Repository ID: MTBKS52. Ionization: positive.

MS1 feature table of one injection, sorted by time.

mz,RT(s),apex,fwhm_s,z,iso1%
639.679,999,3.1e1,5,-,-
591.549,999,7.7e1,5,-,-
510.500,999,6.4e1,6,-,-
570.578,999,5.4e1,5,-,-
662.649,1000,9.8e1,6,-,-
570.470,1000,3.0e1,4,-,-
593.568,1001,9.2e1,11,-,-
652.661,1001,9.0e1,3,-,-
676.663,1001,8.6e1,7,-,-
561.496,1001,4.7e1,4,-,-
720.739,1001,3.5e1,3,-,-
1004.238,1001,2.5e1,4,-,-
758.764,1001,2.3e1,3,-,-
738.684,1001,2.1e1,2,-,-
598.596,1001,5.5e1,3,-,-
657.609,1001,4.5e1,6,-,-
802.795,1001,2.7e1,10,-,-
540.541,1002,9.7e1,9,-,-
660.639,1002,9.7e1,4,-,-
589.540,1002,8.7e1,16,-,-
619.585,1002,6.8e1,6,-,-
730.704,1002,4.6e1,4,-,-
514.502,1002,3.5e1,4,-,-
554.556,1002,9.4e1,5,-,-
265.966,1002,6.3e1,9,-,-
702.667,1002,5.7e1,6,1,72
481.431,1002,2.4e1,5,-,-
623.601,1003,7.8e1,4,-,-
522.500,1003,6.8e1,4,-,-
712.630,1003,3.6e1,3,-,-
129.990,1003,3.0e1,5,-,-
672.631,1003,8.9e1,9,1,48
690.673,1003,7.7e1,5,-,-
573.495,1003,4.5e1,4,-,-
504.432,1003,3.2e1,4,-,-
1003.260,1003,3.0e1,5,-,-
634.853,1003,2.9e1,4,-,-
495.466,1003,2.6e1,7,-,-
621.610,1004,9.0e1,7,-,-
642.596,1004,6.6e1,4,-,-
631.593,1004,6.3e1,3,-,-
706.703,1004,5.8e1,4,-,-
480.445,1004,3.1e1,7,-,-
454.430,1004,2.5e1,4,-,-
406.330,1004,6.3e1,10,-,-
496.483,1004,5.5e1,3,-,-
685.649,1004,4.2e1,5,-,-
422.342,1004,2.5e1,6,-,-
326.880,1004,1.8e1,5,-,-
581.568,1005,8.3e1,4,-,-
643.582,1005,6.8e1,3,-,-
512.506,1005,6.1e1,9,-,-
714.681,1005,5.6e1,4,-,-
103.955,1005,2.8e1,7,-,-
279.165,1005,1.6e1,3,-,-
644.608,1005,9.3e1,5,-,-
605.558,1005,8.2e1,3,-,-
659.588,1005,6.2e1,3,-,-
591.562,1006,7.8e1,5,-,-
523.490,1006,4.5e1,10,-,-
566.881,1006,2.9e1,7,-,-
628.574,1006,7.6e1,7,-,-
527.515,1006,4.6e1,7,-,-
492.458,1006,3.5e1,5,-,-
685.432,1006,3.1e1,5,-,-
754.735,1006,2.9e1,3,-,-
658.611,1007,9.4e1,8,-,-
728.701,1007,4.2e1,6,-,-
591.552,1008,7.9e1,8,-,-
700.661,1008,6.2e1,3,-,-
149.928,1008,1.8e1,7,-,-
567.553,1008,7.2e1,5,-,-
551.526,1008,6.6e1,3,-,-
481.439,1008,2.2e1,5,-,-
186.149,1008,2.1e1,5,-,-
621.600,1009,9.1e1,4,-,-
601.534,1009,8.1e1,5,-,-
561.518,1009,6.8e1,7,-,-
546.494,1009,5.8e1,4,-,-
663.660,1009,5.8e1,5,-,-
443.332,1009,4.1e1,5,-,-
617.562,1009,8.2e1,5,-,-
665.700,1009,4.0e1,3,-,-
579.554,1010,8.7e1,2,-,-
642.587,1010,8.6e1,3,-,-
550.176,1010,7.0e1,4,-,-
506.452,1010,4.6e1,8,-,-
507.451,1010,3.2e1,5,-,-
754.697,1010,2.5e1,3,-,-
391.282,1010,4.4e1,4,-,-
701.621,1010,4.1e1,5,-,-
502.429,1010,2.6e1,4,-,-
780.698,1010,1.7e1,4,-,-
678.677,1011,8.6e1,6,-,-
721.558,1011,4.7e1,6,-,-
706.701,1011,6.2e1,5,-,-
710.670,1011,4.7e1,4,-,-
518.457,1011,3.9e1,4,-,-
493.447,1011,3.8e1,6,-,-
721.673,1011,3.6e1,4,-,-
688.657,1012,8.2e1,8,-,-
716.685,1012,6.1e1,7,-,-
535.486,1012,5.7e1,8,-,-
490.438,1012,3.0e1,4,-,-
158.967,1012,8.9e1,5,-,-
524.508,1012,8.6e1,6,-,-
563.535,1012,6.4e1,4,-,-
584.605,1012,6.1e1,7,-,-
542.560,1012,4.6e1,4,-,-
746.727,1012,3.2e1,4,-,-
609.589,1013,9.1e1,7,-,-
534.498,1013,7.2e1,7,-,-
522.500,1013,7.1e1,7,-,-
613.543,1013,6.3e1,6,-,-
547.491,1013,5.6e1,10,-,-
598.636,1013,4.2e1,5,-,-
722.706,1013,3.8e1,3,-,-
617.568,1013,7.2e1,5,-,-
670.618,1013,6.9e1,9,-,-
657.587,1013,5.8e1,5,-,-
523.477,1013,4.5e1,4,-,-
498.485,1013,4.4e1,5,-,-
677.651,1014,7.1e1,3,-,-
714.687,1014,5.6e1,6,-,-
559.493,1014,4.6e1,6,-,-
338.344,1014,4.5e1,9,-,-
709.678,1014,3.7e1,5,-,-
491.423,1014,3.6e1,8,-,-
111.022,1014,2.2e1,7,-,-
647.616,1014,9.1e1,4,-,-
645.603,1014,7.6e1,7,-,-
686.654,1014,6.8e1,9,-,-
572.510,1014,5.8e1,9,-,-
394.301,1014,5.2e1,4,-,-
597.479,1014,3.1e1,5,-,-
678.668,1015,9.4e1,4,-,-
680.665,1015,8.2e1,5,-,-
600.532,1015,6.5e1,4,-,-
589.535,1015,8.0e1,13,-,-
563.523,1015,7.7e1,6,-,-
718.703,1015,7.2e1,5,-,-
684.627,1015,6.9e1,8,-,-
696.665,1015,5.7e1,3,-,-
1007.222,1015,4.1e1,6,-,-
593.572,1016,9.5e1,10,-,-
603.547,1016,8.9e1,3,-,-
658.615,1016,8.5e1,5,-,-
598.550,1016,6.5e1,4,-,-
397.307,1016,2.1e1,6,-,-
551.530,1016,7.5e1,8,-,-
615.541,1016,6.3e1,5,-,-
391.290,1016,3.8e1,5,-,-
136.023,1016,3.1e1,4,-,-
760.706,1016,2.5e1,5,-,-
149.935,1016,2.2e1,5,-,-
1005.246,1017,8.5e1,9,1,82
690.686,1017,8.3e1,14,-,-
147.937,1017,2.7e1,20,-,-
1003.253,1017,9.0e1,5,-,-
549.514,1017,7.3e1,5,-,-
522.492,1017,6.9e1,3,-,-
539.526,1017,5.4e1,4,-,-
641.575,1017,4.8e1,5,-,-
102.094,1017,2.9e1,5,-,-
540.535,1018,9.2e1,6,-,-
265.962,1018,7.7e1,3,-,-
503.424,1018,3.2e1,3,-,-
480.464,1018,3.1e1,4,-,-
544.467,1018,3.6e1,4,-,-
597.497,1018,3.2e1,3,-,-
407.328,1019,4.2e1,6,-,-
697.636,1020,7.8e1,5,-,-
338.781,1020,7.2e1,2,-,-
498.890,1020,4.5e1,3,-,-
569.432,1020,1.9e1,5,-,-
685.414,1021,3.6e1,6,-,-
560.506,1021,7.5e1,4,-,-
715.668,1021,5.4e1,2,-,-
587.528,1022,8.3e1,6,-,-
570.587,1022,8.3e1,4,-,-
586.536,1022,8.0e1,4,-,-
484.487,1022,5.0e1,7,-,-
507.466,1022,4.3e1,6,-,-
129.991,1022,3.7e1,6,-,-
527.538,1022,3.2e1,5,-,-
456.439,1022,2.5e1,3,-,-
531.421,1023,7.2e1,5,-,-
717.687,1023,4.6e1,7,-,-
615.546,1023,8.3e1,5,-,-
641.565,1023,6.3e1,4,-,-
506.469,1023,6.0e1,13,-,-
399.303,1023,5.0e1,5,-,-
468.457,1023,2.9e1,8,-,-
144.986,1024,9.8e1,4,-,-
700.656,1024,9.1e1,4,-,-
601.544,1024,8.9e1,5,-,-
643.580,1024,8.8e1,4,-,-
692.692,1024,8.7e1,3,-,-
651.657,1024,8.3e1,5,-,-
583.602,1024,6.3e1,5,-,-
